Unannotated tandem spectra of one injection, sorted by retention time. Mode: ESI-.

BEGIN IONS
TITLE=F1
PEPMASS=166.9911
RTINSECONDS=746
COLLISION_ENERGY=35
68.9936 999
166.9914 60
END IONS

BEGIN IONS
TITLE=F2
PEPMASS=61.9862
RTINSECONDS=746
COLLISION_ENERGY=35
60.9911 999
61.9863 445
END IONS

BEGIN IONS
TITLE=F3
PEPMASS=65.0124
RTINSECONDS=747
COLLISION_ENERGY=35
63.9904 8
64.0045 12
65.0124 999
END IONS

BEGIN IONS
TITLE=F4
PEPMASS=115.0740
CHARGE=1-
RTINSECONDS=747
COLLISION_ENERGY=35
59.0117 12
71.0117 172
71.0480 10
72.9574 6
83.0116 223
84.0151 8
115.0741 999
END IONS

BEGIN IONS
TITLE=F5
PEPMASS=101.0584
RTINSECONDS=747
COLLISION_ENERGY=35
56.9938 55
60.9909 10
101.0585 999
END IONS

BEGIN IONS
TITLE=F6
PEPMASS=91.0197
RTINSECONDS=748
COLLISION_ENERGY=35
59.9652 51
61.9941 11
74.9886 999
75.9600 44
75.9881 36
91.0198 294
END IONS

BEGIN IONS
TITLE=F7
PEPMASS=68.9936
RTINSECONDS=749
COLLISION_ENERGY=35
51.9713 5
68.9936 999
END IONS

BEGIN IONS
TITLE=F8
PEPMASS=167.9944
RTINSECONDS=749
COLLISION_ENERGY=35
68.9936 999
69.9969 30
78.9568 10
96.9400 33
END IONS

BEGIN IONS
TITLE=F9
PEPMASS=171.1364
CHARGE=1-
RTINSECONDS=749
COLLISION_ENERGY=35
71.0114 5
78.9566 16
98.9357 71
99.9234 112
115.9181 22
127.0740 76
171.1365 999
END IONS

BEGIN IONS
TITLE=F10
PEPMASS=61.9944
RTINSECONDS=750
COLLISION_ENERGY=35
60.9911 999
61.9863 439
END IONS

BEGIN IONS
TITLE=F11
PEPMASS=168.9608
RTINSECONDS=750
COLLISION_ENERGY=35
68.9936 940
69.9969 393
71.0117 81
78.9568 114
87.0062 11
96.9400 999
97.9393 11
168.9611 330
END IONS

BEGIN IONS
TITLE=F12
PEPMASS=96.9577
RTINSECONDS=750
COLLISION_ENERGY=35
78.9568 28
79.9552 36
96.9578 999
END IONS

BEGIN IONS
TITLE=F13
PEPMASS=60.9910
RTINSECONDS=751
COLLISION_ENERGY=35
60.9911 999
END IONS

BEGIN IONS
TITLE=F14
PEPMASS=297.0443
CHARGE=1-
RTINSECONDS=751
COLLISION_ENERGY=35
92.9988 36
149.0071 965
150.0060 58
223.0257 45
264.9821 537
265.9825 83
281.0135 302
282.0132 49
282.9921 93
297.0445 999
END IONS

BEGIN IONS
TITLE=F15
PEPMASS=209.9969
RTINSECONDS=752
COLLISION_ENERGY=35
68.9936 999
104.9931 207
112.9347 922
121.0267 238
142.9900 148
166.9913 538
170.9851 224
END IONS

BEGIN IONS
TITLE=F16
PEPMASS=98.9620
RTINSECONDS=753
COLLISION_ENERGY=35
57.0325 33
81.9510 190
98.9618 999
END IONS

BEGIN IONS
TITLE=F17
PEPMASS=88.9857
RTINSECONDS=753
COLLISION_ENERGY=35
60.9911 999
66.0534 18
73.0096 22
88.9857 669
END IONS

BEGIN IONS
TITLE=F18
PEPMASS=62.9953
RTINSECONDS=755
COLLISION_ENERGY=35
61.9863 999
62.9953 93
END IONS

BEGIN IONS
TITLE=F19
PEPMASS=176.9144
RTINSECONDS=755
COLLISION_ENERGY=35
78.9569 12
96.9578 999
98.0224 27
158.9136 13
176.9127 30
END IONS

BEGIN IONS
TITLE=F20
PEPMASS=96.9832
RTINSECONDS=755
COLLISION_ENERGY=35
78.9568 382
79.9551 999
END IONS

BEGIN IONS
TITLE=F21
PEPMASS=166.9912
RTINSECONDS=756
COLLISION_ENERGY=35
68.9936 999
69.9969 14
166.9913 57
END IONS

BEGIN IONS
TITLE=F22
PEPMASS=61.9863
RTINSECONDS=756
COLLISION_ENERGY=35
60.9911 999
61.9863 346
END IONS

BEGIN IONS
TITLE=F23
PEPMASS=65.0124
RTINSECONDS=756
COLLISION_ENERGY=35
63.9905 6
64.0045 11
65.0124 999
END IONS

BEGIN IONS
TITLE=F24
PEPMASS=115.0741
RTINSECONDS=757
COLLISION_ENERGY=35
59.0117 24
71.0117 164
83.0116 220
84.0149 6
89.0123 7
115.0741 999
END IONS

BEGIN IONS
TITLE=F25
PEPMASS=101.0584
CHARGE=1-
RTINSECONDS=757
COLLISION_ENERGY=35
56.9938 34
60.9911 8
101.0585 999
END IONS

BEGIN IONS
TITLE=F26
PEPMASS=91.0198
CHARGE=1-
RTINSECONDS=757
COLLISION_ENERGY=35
59.9652 42
74.9886 999
75.9600 44
75.9881 35
91.0198 274
END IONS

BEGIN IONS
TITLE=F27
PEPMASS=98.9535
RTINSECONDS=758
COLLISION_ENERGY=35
81.9509 31
98.9536 999
END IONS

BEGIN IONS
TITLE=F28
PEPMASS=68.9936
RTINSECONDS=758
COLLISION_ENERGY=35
55.0020 5
68.9936 999
END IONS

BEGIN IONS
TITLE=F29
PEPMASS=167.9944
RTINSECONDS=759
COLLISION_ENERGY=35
68.9936 999
69.9969 30
78.9568 16
96.9400 47
END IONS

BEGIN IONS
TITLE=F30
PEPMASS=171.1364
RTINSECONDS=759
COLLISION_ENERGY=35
78.9567 12
96.9396 6
98.9357 85
99.9234 74
115.9183 14
127.0739 67
128.0776 7
171.1365 999
END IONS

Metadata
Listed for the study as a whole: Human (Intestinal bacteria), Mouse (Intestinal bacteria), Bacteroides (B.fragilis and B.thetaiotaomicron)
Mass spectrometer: Thermo Q-Exactive HF
Study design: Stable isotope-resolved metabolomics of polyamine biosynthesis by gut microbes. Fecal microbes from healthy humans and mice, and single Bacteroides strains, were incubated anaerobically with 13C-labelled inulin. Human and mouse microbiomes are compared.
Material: microbial cells
Method: HILIC-HRMS
Time: 24 h
Treatment: 13C-labelled inulin tracer
Dataset: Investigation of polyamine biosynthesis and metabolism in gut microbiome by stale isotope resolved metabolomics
